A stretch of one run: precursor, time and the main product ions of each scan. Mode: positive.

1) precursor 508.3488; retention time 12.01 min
mass <- c(223.1030, 421.3509, 450.4187, 490.4078, 491.3728)
abundance <- c(162, 80, 43, 117, 999)

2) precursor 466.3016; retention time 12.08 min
mass <- c(235.1183, 236.1258, 253.1281, 291.1931, 319.1754, 320.1826, 337.1858, 375.2500, 392.2536, 393.2563, 421.2437)
abundance <- c(147, 69, 31, 999, 320, 102, 764, 516, 34, 64, 68)

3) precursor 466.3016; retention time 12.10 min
mass <- c(319.2356, 337.2969, 392.3066, 393.2889, 421.2594, 422.1597, 448.4229, 449.2353)
abundance <- c(229, 34, 32, 122, 999, 36, 55, 41)

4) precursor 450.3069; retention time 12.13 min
mass <- c(376.3485, 390.2791, 392.2149, 393.1448, 418.2523, 431.4614, 432.3441, 433.3631)
abundance <- c(46, 33, 999, 30, 54, 31, 149, 96)

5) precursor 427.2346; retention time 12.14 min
mass <- c(101.0592, 111.0436, 121.1002, 123.0409, 123.0796, 123.1158, 129.0543, 139.1115, 140.1064, 149.0591, 181.0819, 183.0610, 185.1163, 195.0979, 203.1271, 217.0850, 235.1303, 325.1615, 341.0632, 395.2025, 410.2138, 427.2295)
abundance <- c(253, 561, 122, 132, 89, 102, 317, 176, 999, 126, 122, 100, 376, 82, 359, 94, 79, 96, 130, 97, 78, 770)

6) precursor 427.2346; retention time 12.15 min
mass <- c(129.0632, 140.0914, 185.1513, 203.1345, 255.1595, 269.1661, 287.2229, 295.2130, 297.3118, 315.1940, 341.1301, 353.1721, 366.7122, 367.3265, 369.3126, 381.3461, 383.3035, 391.3171, 392.3264, 395.2200, 409.1917, 410.2864)
abundance <- c(115, 64, 320, 93, 53, 999, 276, 73, 125, 696, 67, 105, 54, 117, 106, 76, 57, 140, 48, 211, 734, 621)

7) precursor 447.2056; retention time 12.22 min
mass <- c(165.0304, 241.0609, 297.1243, 353.1860, 391.1415, 447.2036)
abundance <- c(75, 30, 57, 476, 239, 999)

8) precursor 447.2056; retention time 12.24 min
mass <- c(141.1081, 289.1396, 297.1533, 307.3390, 312.2887, 317.3116, 329.2198, 345.3377, 353.2309, 377.3493, 387.3029, 389.2352, 391.1550, 401.2946, 403.2935, 411.3159, 415.2686, 419.4326, 429.2337, 430.3368, 431.1389, 432.1123)
abundance <- c(74, 95, 38, 67, 37, 42, 47, 61, 531, 42, 59, 141, 999, 33, 32, 34, 100, 30, 401, 134, 792, 35)

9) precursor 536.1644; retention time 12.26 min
mass <- c(149.0442, 167.0547, 221.0832, 223.0626, 225.0417, 239.0938, 281.0500, 299.0606, 326.9639, 341.0163, 344.9748, 359.0270, 415.0349)
abundance <- c(521, 149, 101, 106, 33, 61, 572, 999, 44, 83, 197, 155, 475)

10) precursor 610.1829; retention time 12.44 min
mass <- c(149.0442, 167.0548, 221.0832, 225.0414, 239.0938, 266.9978, 281.0500, 285.0085, 299.0605, 344.9749, 355.0682, 400.9827, 415.0349, 418.9935)
abundance <- c(199, 55, 288, 31, 181, 47, 146, 353, 263, 61, 999, 123, 103, 88)

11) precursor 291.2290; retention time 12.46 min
mass <- c(139.0722, 149.0592, 151.0722, 209.1501, 221.1501, 291.2280)
abundance <- c(204, 30, 122, 122, 999, 771)

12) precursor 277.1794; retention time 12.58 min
mass <- c(93.0697, 95.0854, 109.1009, 113.0595, 121.1008, 135.0801, 135.1165, 137.0957, 149.0593, 149.0956, 149.1321, 155.1062, 163.0750, 165.0540, 175.1112, 193.1219, 203.1059, 219.1373, 221.1165, 259.1687, 259.2051, 277.1761)
abundance <- c(63, 176, 151, 53, 62, 49, 72, 279, 480, 61, 47, 938, 51, 61, 55, 44, 55, 90, 450, 175, 67, 999)

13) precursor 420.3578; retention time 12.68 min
mass <- c(155.1205, 184.2306, 261.2548, 276.2296, 293.2962, 309.2687, 341.2067, 357.3602, 360.2530, 361.3017, 362.3418, 364.9698, 367.4434, 374.1441, 376.2359, 385.3159, 388.3351, 390.3309, 392.2957, 402.2893, 403.2306, 405.4451)
abundance <- c(59, 75, 55, 156, 60, 62, 50, 73, 83, 94, 79, 56, 67, 98, 110, 140, 176, 52, 59, 999, 559, 82)

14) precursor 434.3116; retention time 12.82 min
mass <- c(209.2309, 210.9077, 222.2356, 229.1493, 304.2155, 321.0188, 321.9607, 322.9887, 323.9443, 324.9299, 333.2252, 350.3552, 374.4225, 375.0975, 376.3817, 388.3819, 390.3361, 393.3069, 399.3959, 402.3470, 416.3499, 417.3833)
abundance <- c(55, 131, 56, 53, 63, 530, 262, 859, 235, 245, 79, 86, 94, 62, 153, 54, 65, 63, 92, 102, 999, 380)

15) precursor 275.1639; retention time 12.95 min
mass <- c(149.0533, 153.1113, 163.0727, 175.1458, 177.1928, 187.1737, 189.1925, 191.1391, 199.1432, 201.1770, 205.1295, 215.2347, 217.1790, 219.0771, 229.2629, 231.2137, 233.1206, 243.1746, 246.1984, 247.2583, 257.2247, 258.1031)
abundance <- c(64, 135, 33, 83, 116, 55, 55, 89, 56, 45, 105, 50, 94, 333, 254, 66, 356, 32, 35, 162, 999, 152)

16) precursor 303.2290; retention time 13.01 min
mass <- c(121.1449, 135.1453, 149.0844, 163.2123, 181.1404, 191.0872, 193.2107, 219.2500, 229.1050, 233.2039, 243.2762, 245.1646, 247.1652, 257.2141, 259.2805, 261.2155, 265.2183, 271.2138, 275.3268, 276.1118, 285.1801, 286.0775)
abundance <- c(59, 74, 81, 91, 195, 175, 53, 112, 137, 162, 74, 64, 374, 290, 99, 120, 122, 59, 125, 62, 999, 71)

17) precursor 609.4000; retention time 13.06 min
mass <- c(227.2265, 355.0817, 577.2305, 591.5097, 592.6198, 601.0483)
abundance <- c(63, 437, 32, 45, 271, 999)

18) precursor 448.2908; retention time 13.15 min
mass <- c(364.3339, 388.3378, 390.2947, 391.2875, 430.3801, 431.3429, 432.2037)
abundance <- c(53, 33, 999, 40, 148, 98, 83)

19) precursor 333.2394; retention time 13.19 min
mass <- c(123.0982, 149.0823, 165.1080, 191.2064, 193.1859, 205.2419, 211.1431, 233.1045, 245.1053, 255.0809, 259.2227, 263.1288, 273.1530, 275.2195, 277.2280, 287.2465, 291.2708, 297.2569, 301.2066, 305.2577, 315.1883, 316.1317)
abundance <- c(37, 66, 34, 33, 33, 43, 107, 90, 47, 247, 55, 128, 126, 100, 75, 132, 40, 80, 70, 43, 999, 102)

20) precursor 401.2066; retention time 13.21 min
mass <- c(241.1109, 255.2248, 265.1778, 275.0842, 281.2383, 283.1892, 301.2380, 317.1182, 325.1208, 327.2167, 341.2933, 342.3166, 343.2961, 344.3040, 345.2416, 355.3748, 356.3003, 365.3831, 369.2644, 373.2932, 383.2669, 384.2316)
abundance <- c(48, 46, 249, 68, 70, 63, 58, 62, 45, 52, 82, 48, 73, 85, 305, 63, 67, 121, 705, 55, 999, 158)

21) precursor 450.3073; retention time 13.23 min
mass <- c(267.1301, 320.3086, 342.8056, 348.3409, 376.3746, 377.2367, 387.3871, 390.3044, 391.2964, 392.2647, 394.2784, 397.3543, 399.6582, 405.3398, 406.2226, 414.4427, 415.2887, 418.2378, 422.4018, 431.6700, 432.3620, 433.2679)
abundance <- c(53, 36, 38, 60, 47, 69, 44, 92, 126, 999, 43, 51, 81, 98, 37, 71, 86, 172, 53, 77, 555, 335)

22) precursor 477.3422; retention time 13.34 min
mass <- c(102.0847, 365.3323, 390.3108, 417.2993, 419.2880, 441.4147, 445.2939, 459.3279, 460.3233, 468.9526)
abundance <- c(61, 41, 999, 57, 41, 41, 121, 222, 173, 46)

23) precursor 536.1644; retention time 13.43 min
mass <- c(149.0443, 167.0549, 221.0835, 223.0629, 225.0420, 239.0939, 281.0503, 299.0609, 326.9650, 341.0169, 344.9752, 359.0274, 415.0353)
abundance <- c(556, 175, 108, 118, 47, 63, 585, 999, 54, 73, 236, 158, 393)

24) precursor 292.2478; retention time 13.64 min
mass <- c(71.0982, 85.0687, 97.1021, 109.1183, 111.0488, 113.0296, 131.0434, 149.0777, 151.1674, 169.1607, 170.2177, 171.2187, 191.1661, 232.1400, 235.2230, 236.1810, 246.2596, 250.2638, 274.2261, 275.1440)
abundance <- c(84, 61, 36, 31, 53, 400, 999, 49, 53, 177, 194, 31, 54, 30, 39, 34, 46, 69, 393, 102)

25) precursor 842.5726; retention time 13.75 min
mass <- c(90.0629, 121.0644, 122.0675, 131.0698, 133.0855, 134.0888, 135.0896, 147.0798, 148.0832, 149.0952, 165.0903, 166.0938, 175.0956, 177.1113, 178.1149, 227.1996, 233.1889, 234.1924, 235.1957, 277.2153, 278.2185, 279.2219)
abundance <- c(117, 189, 55, 118, 999, 240, 65, 166, 72, 62, 181, 71, 75, 178, 64, 102, 389, 265, 90, 400, 373, 166)

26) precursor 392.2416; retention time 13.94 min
mass <- c(306.1801, 307.1833, 308.1855, 309.1708, 374.2420, 392.2430)
abundance <- c(237, 788, 974, 33, 37, 999)

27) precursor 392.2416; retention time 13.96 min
mass <- c(224.1164, 289.3066, 290.2495, 306.2478, 307.2289, 308.2172, 309.1769, 363.3331, 364.3839, 374.3050)
abundance <- c(34, 38, 83, 271, 901, 999, 179, 49, 62, 663)

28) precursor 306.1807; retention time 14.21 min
mass <- c(184.1935, 220.8786, 222.1013, 223.0729, 250.0970, 260.2817, 288.2248, 289.2266)
abundance <- c(38, 48, 499, 999, 103, 72, 321, 147)

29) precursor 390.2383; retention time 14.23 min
mass <- c(223.0953, 306.1862, 307.1226, 362.2561, 390.2404)
abundance <- c(35, 999, 187, 57, 264)

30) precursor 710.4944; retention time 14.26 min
mass <- c(90.0628, 121.0643, 122.0680, 131.0702, 133.0854, 134.0888, 135.0894, 147.0798, 165.0901, 166.0934, 175.0954, 177.1114, 178.1144, 209.1166, 233.1886, 234.1925, 235.1958, 260.2106, 277.2152, 278.2184, 279.2209, 654.2318)
abundance <- c(149, 185, 53, 46, 999, 258, 93, 113, 162, 101, 44, 162, 63, 45, 270, 290, 79, 51, 361, 420, 186, 51)

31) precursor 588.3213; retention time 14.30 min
mass <- c(133.0644, 134.0678, 135.0800, 136.0833, 137.0864, 173.0953, 174.0988, 285.1476, 286.1508, 287.1535, 325.1785, 326.1819, 327.1852, 420.2231, 421.2262, 571.2936)
abundance <- c(64, 37, 411, 222, 34, 38, 31, 106, 168, 97, 84, 157, 130, 37, 62, 999)

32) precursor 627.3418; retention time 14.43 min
mass <- c(309.2573, 341.3107, 357.2430, 426.3066, 489.3738, 490.1089, 497.2894, 509.4857, 511.4705, 515.5123, 526.7630, 537.4165, 553.5504, 567.4449, 569.3369, 570.6069, 582.8860, 595.4448, 608.7931, 609.3964, 610.4968, 618.7448)
abundance <- c(146, 467, 88, 123, 999, 75, 79, 107, 76, 94, 98, 112, 116, 117, 85, 74, 102, 364, 136, 819, 245, 206)

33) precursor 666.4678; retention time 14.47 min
mass <- c(90.0628, 121.0644, 131.0697, 133.0854, 134.0887, 135.0896, 147.0799, 165.0902, 166.0939, 177.1113, 178.1142, 233.1887, 234.1922, 235.1958, 277.2152, 278.2185, 279.2214, 480.3142, 498.3264, 563.3644, 564.3716, 582.3809)
abundance <- c(174, 200, 85, 999, 315, 78, 110, 226, 105, 222, 108, 272, 261, 99, 466, 433, 269, 92, 105, 83, 377, 358)

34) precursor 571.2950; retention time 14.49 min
mass <- c(107.0487, 133.0642, 134.0678, 135.0799, 136.0831, 137.0866, 173.0952, 174.0983, 285.1471, 286.1506, 287.1532, 325.1781, 326.1814, 327.1845, 571.2951)
abundance <- c(60, 85, 49, 999, 518, 71, 118, 65, 152, 236, 118, 138, 229, 152, 80)

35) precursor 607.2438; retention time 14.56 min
mass <- c(265.3104, 266.3356, 323.1964, 324.2141, 379.1806, 467.3642, 494.5632, 526.3784, 531.4937, 547.3794, 549.5755, 551.4397, 555.7390, 561.1646, 563.4240, 571.2922, 572.4409, 575.3326, 588.6317, 589.4864, 590.5130, 598.4830)
abundance <- c(64, 60, 317, 46, 999, 79, 85, 45, 62, 173, 173, 292, 47, 46, 53, 46, 48, 156, 83, 353, 85, 78)

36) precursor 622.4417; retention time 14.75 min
mass <- c(90.0628, 121.0643, 122.0676, 131.0698, 133.0854, 134.0888, 135.0896, 147.0799, 148.0831, 165.0903, 166.0937, 177.1113, 178.1147, 209.1163, 210.1198, 233.1889, 234.1923, 235.1956, 277.2153, 278.2184, 279.2215, 605.4133)
abundance <- c(119, 205, 84, 69, 999, 343, 108, 117, 68, 229, 154, 240, 124, 88, 64, 258, 257, 119, 403, 486, 330, 65)

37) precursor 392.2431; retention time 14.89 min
mass <- c(306.1799, 307.1834, 308.1858, 392.2433)
abundance <- c(168, 599, 781, 999)

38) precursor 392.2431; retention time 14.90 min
mass <- c(224.1686, 306.2786, 307.2739, 308.2729, 309.2652, 363.3292, 364.3658, 374.3225)
abundance <- c(34, 324, 999, 853, 116, 51, 52, 134)

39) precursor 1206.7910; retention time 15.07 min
mass <- c(117.0909, 121.0648, 131.0695, 132.0051, 133.0854, 135.0802, 147.0798, 149.0956, 163.1105, 165.0899, 175.0970, 177.1115, 230.7792, 247.2047, 273.2230, 291.2306, 385.2162, 678.0797, 752.9544, 882.6016, 1105.2086, 1157.5293)
abundance <- c(93, 203, 102, 49, 999, 77, 214, 121, 51, 117, 60, 125, 49, 639, 58, 551, 48, 59, 48, 49, 50, 90)

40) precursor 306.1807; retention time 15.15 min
mass <- c(183.1808, 184.2323, 222.1437, 223.1407, 234.2437, 235.2638, 250.2935, 288.3539, 289.2961)
abundance <- c(86, 50, 576, 999, 68, 89, 62, 239, 95)

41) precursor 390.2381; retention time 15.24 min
mass <- c(223.1421, 306.2583, 307.2062, 362.2964)
abundance <- c(35, 999, 189, 57)

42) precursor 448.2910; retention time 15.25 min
mass <- c(95.0858, 97.0765, 121.0640, 122.0686, 122.1337, 127.1188, 133.0856, 177.1105, 187.9649, 207.1830, 210.1486, 227.1995, 263.0470, 281.7287, 306.1801, 390.2372, 391.2279, 448.2919)
abundance <- c(38, 36, 100, 40, 37, 35, 333, 49, 35, 34, 40, 999, 36, 31, 85, 194, 36, 38)

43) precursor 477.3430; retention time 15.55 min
mass <- c(390.2767, 419.2825, 459.3987, 460.4255)
abundance <- c(999, 33, 176, 55)

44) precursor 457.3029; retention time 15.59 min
mass <- c(101.0957, 106.9007, 123.0413, 123.1166, 125.9871, 151.0157, 195.1005, 199.0717, 236.2538, 253.2473, 260.0121, 275.2773, 299.1611, 307.8214, 325.1584, 372.1674, 399.2464)
abundance <- c(127, 92, 103, 125, 108, 88, 107, 999, 75, 73, 77, 80, 689, 90, 121, 152, 107)

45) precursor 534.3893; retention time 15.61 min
mass <- c(90.0627, 121.0644, 122.0677, 133.0854, 134.0887, 135.0893, 165.0901, 166.0936, 177.1113, 178.1144, 209.1159, 210.1194, 233.1887, 234.1924, 235.1955, 277.2148, 278.2183, 279.2215, 323.2477, 404.2339, 405.2364, 517.3615)
abundance <- c(155, 206, 90, 999, 402, 143, 353, 215, 290, 137, 137, 124, 155, 201, 91, 360, 436, 414, 129, 310, 530, 524)

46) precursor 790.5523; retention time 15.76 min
mass <- c(227.1892, 359.3041, 605.6268, 773.6046)
abundance <- c(244, 34, 560, 999)

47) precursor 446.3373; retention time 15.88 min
mass <- c(90.0628, 121.0642, 122.0677, 133.0854, 134.0888, 135.0899, 165.0899, 166.0936, 167.0956, 209.1161, 210.1198, 211.1214, 227.1989, 235.1979, 277.2152, 278.2180, 279.2213, 315.1783, 316.1824, 317.1842, 323.2499, 429.3091)
abundance <- c(45, 130, 77, 372, 155, 57, 220, 164, 54, 88, 68, 75, 45, 48, 72, 64, 115, 171, 677, 999, 41, 391)

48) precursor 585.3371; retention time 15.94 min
mass <- c(216.0774, 217.0605, 298.2389, 331.2469, 371.2389, 372.2005, 453.4283, 538.5203, 567.5060, 568.5602)
abundance <- c(640, 31, 96, 33, 999, 81, 65, 101, 60, 39)

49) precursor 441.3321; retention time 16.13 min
mass <- c(267.1540, 269.2043, 271.1824, 283.3143, 309.3233, 319.2537, 321.3088, 325.1990, 337.2679, 365.3521, 367.3665, 381.2731, 383.2241, 385.2289, 392.0464, 395.3227, 396.4505, 405.2523, 409.3073, 413.4002, 423.2594, 424.3085)
abundance <- c(84, 166, 79, 195, 131, 203, 71, 95, 83, 70, 178, 396, 160, 73, 292, 197, 82, 74, 225, 92, 999, 483)

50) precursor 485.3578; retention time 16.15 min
mass <- c(279.2284, 323.2882, 369.3970, 383.4222, 397.3845, 401.3383, 409.4820, 411.4223, 425.2951, 426.2149, 427.3606, 429.3153, 439.3820, 441.2722, 444.4037, 449.4048, 450.3506, 453.3673, 466.4475, 467.4281, 468.3818, 476.8436)
abundance <- c(83, 71, 88, 74, 92, 72, 86, 137, 423, 141, 404, 80, 87, 116, 109, 134, 77, 249, 151, 999, 521, 186)

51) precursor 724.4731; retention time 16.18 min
mass <- c(103.0387, 104.0419, 105.0427, 121.0644, 133.0855, 147.0645, 147.0799, 165.0902, 233.1889, 234.1924, 235.1167, 277.2151, 278.2184, 279.2219)
abundance <- c(999, 160, 50, 65, 47, 86, 47, 71, 122, 89, 36, 147, 143, 44)

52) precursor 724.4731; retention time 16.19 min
mass <- c(175.0189, 191.0173, 233.1403, 234.1449, 235.0716, 236.0614, 277.1992, 278.1743, 279.1196, 280.1126, 321.2220, 322.2322, 323.1979, 324.1273, 367.2751, 368.2807, 412.2493, 593.3286, 594.3770, 595.3793, 706.4713, 707.5176)
abundance <- c(50, 83, 75, 82, 363, 187, 328, 355, 225, 119, 166, 188, 142, 65, 70, 51, 56, 91, 292, 123, 999, 556)

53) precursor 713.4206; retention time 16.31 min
mass <- c(216.1035, 298.2135, 299.2416, 416.3118, 459.4353, 499.3767, 500.3824, 581.4485, 678.6947, 695.4559, 696.3789, 704.5953)
abundance <- c(355, 963, 55, 84, 44, 999, 65, 240, 35, 55, 79, 104)

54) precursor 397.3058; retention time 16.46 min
mass <- c(149.1215, 163.1339, 193.1367, 209.1568, 251.2726, 257.2129, 267.2259, 275.2330, 295.2773, 309.1741, 319.2747, 323.2662, 335.3797, 337.2392, 339.3217, 341.3203, 351.3810, 361.3564, 365.2602, 378.4190, 379.2988, 380.3256)
abundance <- c(33, 65, 37, 32, 34, 54, 47, 42, 33, 60, 40, 68, 36, 285, 64, 39, 96, 76, 126, 35, 999, 91)

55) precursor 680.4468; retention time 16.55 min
mass <- c(103.0386, 104.0419, 105.0426, 121.0643, 122.0676, 147.0645, 147.0799, 148.0830, 165.0907, 233.1889, 234.1921, 235.1956, 277.2152, 278.2188, 279.2211, 393.2081, 494.2955, 495.2779, 578.3513)
abundance <- c(999, 184, 74, 94, 41, 48, 54, 30, 52, 122, 92, 42, 78, 93, 56, 32, 47, 40, 39)

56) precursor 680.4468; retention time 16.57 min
mass <- c(208.9900, 235.0747, 236.0457, 237.1251, 277.1870, 278.1885, 279.1277, 280.1231, 299.2091, 321.2199, 322.2169, 323.2039, 324.1700, 368.2697, 549.3750, 550.3648, 551.3542, 577.4750, 578.4080, 595.5410, 662.5206, 663.4910)
abundance <- c(52, 304, 180, 90, 250, 327, 250, 101, 52, 180, 199, 145, 57, 55, 61, 271, 252, 50, 78, 59, 536, 999)

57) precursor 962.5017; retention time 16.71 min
mass <- c(209.1363, 493.3590, 777.4949, 927.5862, 944.8145, 945.6161)
abundance <- c(39, 782, 999, 51, 96, 253)

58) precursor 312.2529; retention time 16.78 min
mass <- c(183.0619, 263.2652, 281.2491, 284.3365, 294.2999, 295.3443)
abundance <- c(999, 32, 101, 33, 82, 56)

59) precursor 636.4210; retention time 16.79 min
mass <- c(103.0387, 104.0419, 105.0427, 121.0643, 133.0855, 147.0645, 147.0797, 165.0903, 166.0938, 233.1890, 234.1920, 235.1164, 235.1952, 277.2150, 278.2182, 279.2214, 636.4251)
abundance <- c(999, 215, 103, 79, 37, 81, 43, 97, 43, 85, 84, 33, 44, 142, 139, 93, 38)

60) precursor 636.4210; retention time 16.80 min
mass <- c(165.0773, 191.0547, 210.1190, 235.1114, 236.1238, 237.1020, 255.1534, 277.2484, 278.2050, 279.1921, 280.1313, 281.1965, 321.2824, 322.3670, 323.2778, 324.2877, 325.2276, 505.3620, 506.3524, 507.3109, 618.4633, 619.4921)
abundance <- c(47, 41, 39, 196, 134, 80, 42, 200, 181, 243, 56, 39, 93, 100, 161, 38, 42, 42, 220, 485, 141, 999)

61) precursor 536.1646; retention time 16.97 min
mass <- c(147.0648, 149.0442, 167.0548, 221.0833, 223.0627, 225.0420, 239.0938, 281.0502, 299.0607, 326.9643, 341.0163, 344.9749, 359.0273, 415.0350, 503.1062)
abundance <- c(30, 518, 156, 104, 104, 33, 63, 602, 999, 43, 80, 194, 158, 425, 33)

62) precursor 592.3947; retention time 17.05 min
mass <- c(165.0545, 166.0602, 191.1481, 209.1267, 211.0650, 235.1043, 236.1023, 237.0685, 277.2808, 278.2111, 279.1505, 280.1205, 281.1718, 321.2596, 322.2713, 323.2349, 461.2492, 462.3082, 463.2924, 574.3424, 575.4488, 580.9102)
abundance <- c(72, 38, 57, 77, 52, 178, 131, 98, 143, 148, 202, 95, 73, 103, 155, 149, 117, 463, 739, 174, 999, 41)

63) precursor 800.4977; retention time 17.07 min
mass <- c(227.1557, 487.3657, 531.4281, 619.4742, 701.0156, 782.4127, 783.5449)
abundance <- c(999, 110, 68, 34, 32, 55, 620)

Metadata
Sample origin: Homo sapiens
MS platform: LTQ Orbitrap Velos
Study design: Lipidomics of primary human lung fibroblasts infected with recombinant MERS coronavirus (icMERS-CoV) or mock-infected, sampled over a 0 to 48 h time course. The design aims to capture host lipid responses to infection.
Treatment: mock infection (control)
Method: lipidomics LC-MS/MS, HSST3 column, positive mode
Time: 0 h
Material: primary lung fibroblasts
Title: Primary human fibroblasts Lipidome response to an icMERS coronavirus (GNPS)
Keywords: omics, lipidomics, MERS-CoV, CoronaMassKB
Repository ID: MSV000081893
